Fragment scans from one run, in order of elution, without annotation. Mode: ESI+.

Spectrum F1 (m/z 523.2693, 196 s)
above 70% of base peak	523.2703
10-30%	505.3535 / 481.2555 / 463.2581 / 463.2335 / 421.1960 / 238.9996 / 217.0152
below 10%	506.4312 / 505.2522 / 481.2195 / 463.3029 / 327.2296 / 323.2206 / 279.2301 / 195.0323 / 184.0679 / 136.9316

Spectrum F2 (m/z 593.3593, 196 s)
above 70% of base peak	593.3608
30-70%	363.1696
10-30%	558.4615 / 475.2963 / 419.2326 / 307.1067
below 10%	576.4721 / 576.4558 / 575.4622 / 575.4504 / 535.3696 / 533.2350 / 280.2310 / 279.2307 / 277.2104 / 265.2204 / 251.0433 / 195.0368

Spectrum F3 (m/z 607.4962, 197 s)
above 70% of base peak	607.4982 / 323.2258
30-70%	341.2383
below 10%	565.2564 / 549.2983 / 547.2626 / 487.2349 / 431.3785 / 367.2841 / 359.2469 / 217.0386 / 184.0717 / 165.0901

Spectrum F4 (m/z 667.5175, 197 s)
above 70% of base peak	667.5173
30-70%	607.4966 / 323.2258
10-30%	341.2378 / 309.2105
below 10%	665.4031 / 626.1013 / 625.5035 / 614.4785 / 614.2219 / 482.2321 / 473.3741 / 401.2660 / 383.2470 / 359.2467 / 345.2349 / 327.2195 / 324.2312

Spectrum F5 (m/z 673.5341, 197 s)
above 70% of base peak	329.2423
30-70%	673.5311
10-30%	613.4995 / 367.2803
below 10%	656.4414 / 631.5197 / 631.4967 / 631.4094 / 618.1912 / 613.4317 / 613.4023 / 613.2709 / 560.0692 / 389.2656 / 328.2258 / 328.1725 / 315.2200

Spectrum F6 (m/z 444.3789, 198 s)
above 70% of base peak	444.3796 / 59.0627
30-70%	324.2272
10-30%	342.2405 / 323.2257
below 10%	427.3033 / 402.2816 / 402.2558 / 384.2906 / 384.2494 / 383.2453 / 341.2416 / 328.2172 / 310.2139 / 309.2193 / 250.1793 / 98.9742 / 58.9035

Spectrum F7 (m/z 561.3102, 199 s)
above 70% of base peak	217.0176
10-30%	561.3019
below 10%	543.4607 / 543.4371 / 501.3211 / 501.2722 / 501.2200 / 481.2107 / 459.1535 / 443.2669 / 441.2962 / 367.3085 / 367.2885 / 323.2310

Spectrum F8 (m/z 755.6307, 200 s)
above 70% of base peak	695.5046
30-70%	755.6232 / 411.0479 / 217.0222
10-30%	695.3916 / 615.2259 / 561.4041 / 471.2715 / 411.2408 / 329.2389
below 10%	561.4291 / 561.3706 / 411.2590 / 411.0859 / 195.0355

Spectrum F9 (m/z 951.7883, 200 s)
above 70% of base peak	667.5178
30-70%	951.7910 / 891.7571 / 607.4949
10-30%	323.2259
below 10%	847.4002 / 831.5165 / 787.5232 / 685.5375 / 625.5182 / 625.4954 / 608.5145 / 597.3903 / 563.2404 / 553.2505 / 341.2471 / 325.8729 / 309.2230

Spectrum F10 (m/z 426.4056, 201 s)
above 70% of base peak	426.4012
30-70%	59.0629
10-30%	409.3697 / 391.3574 / 325.2287
below 10%	409.2846 / 307.2668 / 153.0931 / 121.1026 / 119.0896 / 109.1026 / 89.0599

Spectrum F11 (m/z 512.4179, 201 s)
above 70% of base peak	512.4169
30-70%	327.2031
below 10%	495.3808 / 450.2038 / 390.9703 / 195.0355 / 177.1100 / 133.0841 / 89.0618 / 59.0606

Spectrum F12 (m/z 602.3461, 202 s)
above 70% of base peak	408.3076 / 221.1760 / 217.0164
30-70%	362.3060 / 250.1781
10-30%	542.2184 / 500.2266 / 482.2086 / 384.2021 / 384.1834 / 266.1689 / 220.1654 / 219.1775 / 166.0219
below 10%	499.2346 / 482.2293 / 334.3036 / 81.0160

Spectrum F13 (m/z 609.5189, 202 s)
above 70% of base peak	415.2080
30-70%	574.4942 / 547.2460
10-30%	521.2557 / 195.0355
below 10%	489.3338 / 393.0479 / 279.2327 / 217.0209 / 59.0683 / 59.0617

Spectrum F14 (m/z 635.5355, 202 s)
above 70% of base peak	635.5332
10-30%	59.0619
below 10%	618.1893 / 553.2613 / 517.2623 / 373.2151 / 355.2182 / 351.0474 / 329.2480 / 319.2007 / 253.0880 / 250.1743

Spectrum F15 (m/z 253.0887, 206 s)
above 70% of base peak	195.0361
30-70%	116.9684 / 59.0627
10-30%	253.0890
below 10%	152.9892 / 134.9778 / 114.9525 / 88.9374

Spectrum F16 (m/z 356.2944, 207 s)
above 70% of base peak	356.2906
10-30%	339.3292
below 10%	341.9278 / 339.1697 / 338.2788 / 261.1748 / 253.1553 / 253.1420 / 233.2305 / 121.0675 / 81.0724 / 69.0334 / 59.0627

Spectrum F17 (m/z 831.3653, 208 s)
above 70% of base peak	831.3622
30-70%	195.0358
10-30%	637.3394
below 10%	813.5721 / 813.5197 / 771.4182 / 637.1568 / 619.0161 / 581.2695 / 452.9675 / 442.9960 / 184.0742 / 152.9835 / 134.9810 / 116.9681

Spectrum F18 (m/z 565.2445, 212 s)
above 70% of base peak	371.0543 / 195.0363
30-70%	565.2497
10-30%	509.1830 / 329.0069 / 116.9680
below 10%	548.1886 / 530.1671 / 505.2804 / 453.1234 / 397.0665 / 356.0703 / 353.0453 / 311.0017 / 279.1101 / 268.9542 / 223.0525 / 134.9773

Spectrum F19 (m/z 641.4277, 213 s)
above 70% of base peak	219.1744
10-30%	582.3864 / 565.0853 / 389.0666 / 371.0569 / 195.0369
below 10%	623.4621 / 606.5299 / 606.4083 / 606.1893 / 583.4046 / 581.2982 / 568.3305 / 553.2595 / 458.3963 / 430.9586 / 361.2310 / 253.0836

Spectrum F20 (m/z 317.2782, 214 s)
above 70% of base peak	256.9649
10-30%	299.2304 / 274.9788 / 274.9652 / 233.1964 / 196.9190 / 128.9561 / 98.9757
below 10%	300.2114 / 264.2400 / 261.2181 / 217.1605 / 214.9574 / 196.9587 / 165.1346 / 161.0944 / 123.0908 / 59.0619

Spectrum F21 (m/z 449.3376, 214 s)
above 70% of base peak	449.3386
30-70%	59.0629
below 10%	432.2751 / 431.8938 / 431.4144 / 404.9624 / 393.0828 / 391.2187 / 328.9629 / 297.2355 / 282.9997 / 279.2321 / 253.0852 / 212.9632 / 197.0455 / 195.0367 / 152.9111 / 116.9737

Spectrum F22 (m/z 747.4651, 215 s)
above 70% of base peak	618.3141
30-70%	747.4717 / 674.3827 / 562.2520 / 506.1938
10-30%	730.4468 / 729.5320 / 553.2538
below 10%	687.3033 / 600.3076 / 456.2090 / 438.2011 / 400.1470 / 276.0991 / 219.1733 / 184.0703 / 178.0932 / 177.0943

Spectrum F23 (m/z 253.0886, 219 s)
above 70% of base peak	195.0359 / 116.9681
30-70%	59.0627
10-30%	253.0896
below 10%	152.9886 / 134.9954 / 134.9780 / 114.9496 / 88.9370

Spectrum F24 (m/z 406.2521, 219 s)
above 70% of base peak	406.2570
10-30%	346.0145 / 223.0632
below 10%	297.0858 / 281.0444 / 238.2413 / 212.0435 / 196.1117 / 196.0399 / 149.0231 / 119.0898

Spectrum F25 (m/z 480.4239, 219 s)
above 70% of base peak	463.3966
30-70%	480.4308
10-30%	371.1024 / 297.0889 / 281.0492
below 10%	286.3082 / 239.1477 / 229.9626 / 223.0641 / 221.2485 / 207.0297 / 195.0363 / 149.0500 / 133.0890 / 133.0835 / 127.0757 / 89.0634 / 59.0649

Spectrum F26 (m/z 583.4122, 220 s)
above 70% of base peak	566.2522 / 371.0560 / 195.0364
30-70%	389.0644
10-30%	583.4092 / 565.0786
below 10%	565.4200 / 565.4060 / 536.2355 / 510.2004 / 510.1854 / 480.1877 / 479.2696 / 462.9264 / 329.0015 / 237.0784 / 117.0089 / 116.9680

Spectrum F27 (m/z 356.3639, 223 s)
above 70% of base peak	59.0626
10-30%	356.3636 / 298.3120
below 10%	339.3223 / 339.2393 / 321.2774 / 314.9706 / 296.2944 / 253.1430 / 249.1826

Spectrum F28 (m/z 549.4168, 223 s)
above 70% of base peak	549.4186 / 532.2765
30-70%	532.4420
10-30%	540.9062 / 514.4365 / 496.4173 / 195.0348 / 128.9515 / 120.0902 / 119.0856
below 10%	490.9543 / 406.2457 / 398.2205 / 397.1995 / 385.3732 / 381.3105 / 133.0659 / 59.0622

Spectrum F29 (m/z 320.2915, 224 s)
above 70% of base peak	320.2925
10-30%	98.9737
below 10%	242.9146 / 219.0528 / 200.0237 / 195.0343 / 159.0391 / 158.9922

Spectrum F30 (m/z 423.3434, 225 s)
above 70% of base peak	423.3404
10-30%	365.3212 / 233.0043
below 10%	405.3741 / 381.2903 / 346.0161 / 302.9414 / 282.9746 / 275.0117 / 259.0589 / 257.0321 / 251.0029 / 242.9608 / 242.9454 / 214.9841 / 195.0303 / 149.0234 / 59.0604

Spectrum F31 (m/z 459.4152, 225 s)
above 70% of base peak	459.4167 / 59.0625
10-30%	414.9943 / 396.9816 / 338.9674 / 336.9799
below 10%	442.2630 / 314.9584 / 276.9437 / 195.0441 / 69.0462 / 60.0657

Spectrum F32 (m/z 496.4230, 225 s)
above 70% of base peak	496.4276
30-70%	283.1745
10-30%	479.4017 / 133.0863
below 10%	479.3864 / 461.3969 / 437.3573 / 433.3980 / 313.2744 / 302.0479 / 184.0693 / 177.1223 / 177.1120 / 133.0803 / 104.1075 / 89.0611 / 85.0315 / 59.0585

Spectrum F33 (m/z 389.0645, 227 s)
above 70% of base peak	195.0357
30-70%	116.9674
10-30%	371.0557
below 10%	389.0657 / 302.9819 / 152.9902 / 134.9776 / 129.0563 / 114.9524

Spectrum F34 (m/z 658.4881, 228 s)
above 70% of base peak	658.4878
10-30%	177.0910
below 10%	656.4050 / 641.3653 / 598.4215 / 597.4008 / 459.2563 / 221.1172 / 133.0802 / 133.0636

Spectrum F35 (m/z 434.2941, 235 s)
above 70% of base peak	434.2949 / 374.2714
10-30%	392.2763 / 378.0905 / 374.0143
below 10%	417.2653 / 417.1457 / 399.1612 / 372.2613 / 311.9164

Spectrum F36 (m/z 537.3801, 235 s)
above 70% of base peak	129.0588
30-70%	504.0995 / 476.9735 / 434.9479 / 403.3366 / 403.3022 / 385.2940 / 282.0531
10-30%	59.0625
below 10%	59.0673

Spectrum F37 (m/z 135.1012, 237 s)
above 70% of base peak	73.0666
30-70%	135.1028 / 89.0618
10-30%	98.9773
below 10%	117.0906 / 116.9795 / 54.9892

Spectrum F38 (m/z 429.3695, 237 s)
above 70% of base peak	429.3676 / 371.0601 / 59.0629
30-70%	195.0325
10-30%	410.9185 / 369.1378 / 359.0286 / 341.0155 / 329.0144 / 327.0751 / 325.0516 / 322.9622 / 309.0469 / 248.8988 / 193.0553 / 165.0880
below 10%	324.9613 / 311.0023

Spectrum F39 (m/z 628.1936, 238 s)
above 70% of base peak	371.1007 / 355.0696
30-70%	628.1954 / 445.1179
10-30%	429.0884 / 341.0169 / 281.0505 / 266.9985 / 223.0629
below 10%	611.1677 / 593.1584 / 359.0274 / 299.0632 / 297.0833 / 285.0101 / 241.0735 / 225.0413 / 207.0317

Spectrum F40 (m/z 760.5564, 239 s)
above 70% of base peak	760.5559
10-30%	742.5364 / 177.0897
below 10%	758.1213 / 743.4482 / 742.5892 / 700.3932 / 700.2547 / 654.3898 / 620.4173 / 547.3180 / 525.2733 / 417.0347 / 415.0499 / 371.1045 / 219.1740 / 184.0722 / 133.0641

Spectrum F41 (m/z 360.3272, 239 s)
above 70% of base peak	360.3250
30-70%	163.0756
10-30%	105.0718 / 105.0355
below 10%	343.1515 / 343.1057 / 343.0587 / 325.2718 / 318.9724 / 299.9704 / 232.9664 / 196.9498 / 195.9519 / 179.9884 / 122.0971 / 107.0709 / 95.0892 / 77.0401

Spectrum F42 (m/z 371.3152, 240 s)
above 70% of base peak	195.0347 / 59.0622
30-70%	371.3206 / 355.0695 / 329.0153 / 312.3241 / 266.9989 / 147.0646 / 129.0544 / 116.9663
10-30%	354.3586 / 311.0048 / 268.9461 / 268.2550 / 259.1989 / 259.1896 / 241.1786 / 73.0474

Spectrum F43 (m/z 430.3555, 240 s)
above 70% of base peak	297.2780
30-70%	395.3947 / 174.1480
10-30%	377.3927 / 377.3762 / 359.3699 / 181.1623 / 59.0622
below 10%	413.3108 / 342.0217 / 239.2377 / 195.0359 / 157.1360 / 139.1120 / 135.1174 / 116.1118 / 97.0674 / 57.0729

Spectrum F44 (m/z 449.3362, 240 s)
above 70% of base peak	449.3426
30-70%	59.0630
10-30%	431.0084 / 195.0419
below 10%	447.2844 / 431.3792 / 389.1348 / 388.9803 / 358.9767 / 300.9747 / 148.9672

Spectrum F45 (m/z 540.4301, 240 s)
above 70% of base peak	540.4345
30-70%	523.3996
10-30%	327.2029 / 253.1094 / 235.0917
below 10%	523.4317 / 374.9401 / 251.1998 / 217.0782 / 211.0990 / 207.1002 / 191.1201 / 191.1075 / 179.1052 / 169.0466 / 165.0877 / 135.1166 / 133.0857

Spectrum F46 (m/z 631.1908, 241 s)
above 70% of base peak	631.1932
30-70%	374.0992 / 373.1007 / 372.1057 / 358.0695 / 357.0694 / 356.0717
10-30%	448.1194 / 432.0864 / 371.1017 / 355.0718 / 283.0500 / 223.0633
below 10%	447.1202 / 446.1196 / 344.0211 / 343.0215 / 268.0013

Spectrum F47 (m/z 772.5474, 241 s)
above 70% of base peak	772.5536 / 754.5359
10-30%	184.0740
below 10%	755.5998 / 755.5626 / 728.3389 / 712.3883 / 710.4150 / 710.3602 / 668.3625 / 598.9698 / 505.3308 / 133.0880 / 124.9942 / 89.0587 / 59.0630

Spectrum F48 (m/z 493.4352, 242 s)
above 70% of base peak	476.2982
30-70%	493.4305 / 420.2406 / 364.1763 / 307.1103 / 59.0627
10-30%	434.2919 / 433.1479 / 433.0227 / 412.0909 / 364.1912 / 363.1736 / 330.9728 / 308.1206 / 251.0515 / 239.0006
below 10%	308.1066 / 252.0570

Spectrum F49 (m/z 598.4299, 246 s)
above 70% of base peak	405.3758
30-70%	598.4238 / 581.5129 / 563.4973 / 545.4967
10-30%	545.3843 / 429.3739
below 10%	581.4263 / 580.4501 / 527.4720 / 471.3806 / 318.1811 / 245.2212

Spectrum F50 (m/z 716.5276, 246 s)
above 70% of base peak	716.5231
10-30%	177.0899
below 10%	699.5427 / 699.4871 / 656.1273 / 503.2969 / 503.2746 / 391.3058 / 391.2845 / 326.3458 / 326.2400 / 279.1691 / 279.1584 / 167.0303 / 149.0234 / 133.0648

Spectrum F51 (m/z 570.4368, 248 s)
above 70% of base peak	570.4354
30-70%	177.0905
10-30%	371.2075
below 10%	553.4826 / 553.3888 / 535.4723 / 517.4568 / 508.2604 / 507.4821 / 499.4420 / 493.3887 / 489.4622 / 391.2773 / 281.2483 / 133.0642 / 89.0601

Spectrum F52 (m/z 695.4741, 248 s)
above 70% of base peak	580.5403 / 219.1748
30-70%	695.4761 / 678.4434
below 10%	635.4583 / 635.3772 / 622.3794 / 617.1685 / 579.5331 / 579.5135 / 489.1769 / 460.2669 / 414.2683 / 413.2743 / 413.2633 / 404.2208 / 242.1189 / 59.0629

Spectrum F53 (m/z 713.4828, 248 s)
above 70% of base peak	713.4928
30-70%	528.2695
10-30%	696.4849 / 219.1753
below 10%	669.3713 / 654.4628 / 653.3927 / 653.3151 / 593.3791 / 584.3307 / 539.0117 / 530.4547 / 528.3019 / 472.2144 / 472.1867 / 416.1451 / 416.1373 / 163.1127

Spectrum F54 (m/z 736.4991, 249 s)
above 70% of base peak	736.4945
30-70%	413.2627
10-30%	618.1776
below 10%	719.4681 / 719.4151 / 676.2300 / 632.2434 / 618.2070 / 617.1947 / 617.1707 / 413.2886 / 358.9647 / 346.2340 / 346.0188 / 327.0802 / 184.0699 / 149.0205 / 59.0651

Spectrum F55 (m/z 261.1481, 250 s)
above 70% of base peak	98.9767
30-70%	201.0417 / 160.0367 / 158.9988
10-30%	219.0541 / 201.1063 / 159.9966 / 159.9724 / 159.0402 / 159.0309 / 141.0013 / 99.9797
below 10%	218.9779 / 201.0642 / 180.9863 / 141.0410 / 140.9664 / 116.9851

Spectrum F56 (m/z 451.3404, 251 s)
above 70% of base peak	451.3416 / 59.0623
10-30%	390.9715 / 60.0644
below 10%	434.1568 / 391.0933 / 328.9759 / 326.8827 / 180.9736 / 149.0260

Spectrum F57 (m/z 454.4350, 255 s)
above 70% of base peak	413.2647
30-70%	419.3851
10-30%	437.4116 / 301.1425 / 149.0201 / 59.0622
below 10%	437.3915 / 437.3466 / 437.3295 / 394.1805 / 217.1272 / 149.0286 / 141.0934 / 97.0961 / 59.0707

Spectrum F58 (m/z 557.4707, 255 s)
above 70% of base peak	557.4720
30-70%	465.4151 / 437.4308
10-30%	497.2784 / 419.4131 / 395.0734 / 357.0808 / 355.0742
below 10%	393.2961 / 363.2989 / 217.0170 / 195.0325

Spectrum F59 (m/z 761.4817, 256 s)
above 70% of base peak	761.4865
30-70%	219.1741
below 10%	744.5911 / 744.4683 / 744.4381 / 701.4146 / 701.3915 / 688.3990 / 657.2389 / 632.3406 / 619.4112 / 371.0507 / 355.0609 / 179.1120 / 163.1114 / 59.0617

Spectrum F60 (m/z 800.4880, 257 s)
above 70% of base peak	800.4886
30-70%	782.5582
10-30%	782.6087 / 412.0470 / 411.0445 / 217.0188 / 184.0739
below 10%	756.3947 / 671.2462 / 619.4129 / 606.4641 / 606.0958 / 606.0745 / 514.2311 / 218.0246 / 218.0140 / 185.0814 / 59.0626

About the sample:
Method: positive ion mode
Run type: pooled QC
Study: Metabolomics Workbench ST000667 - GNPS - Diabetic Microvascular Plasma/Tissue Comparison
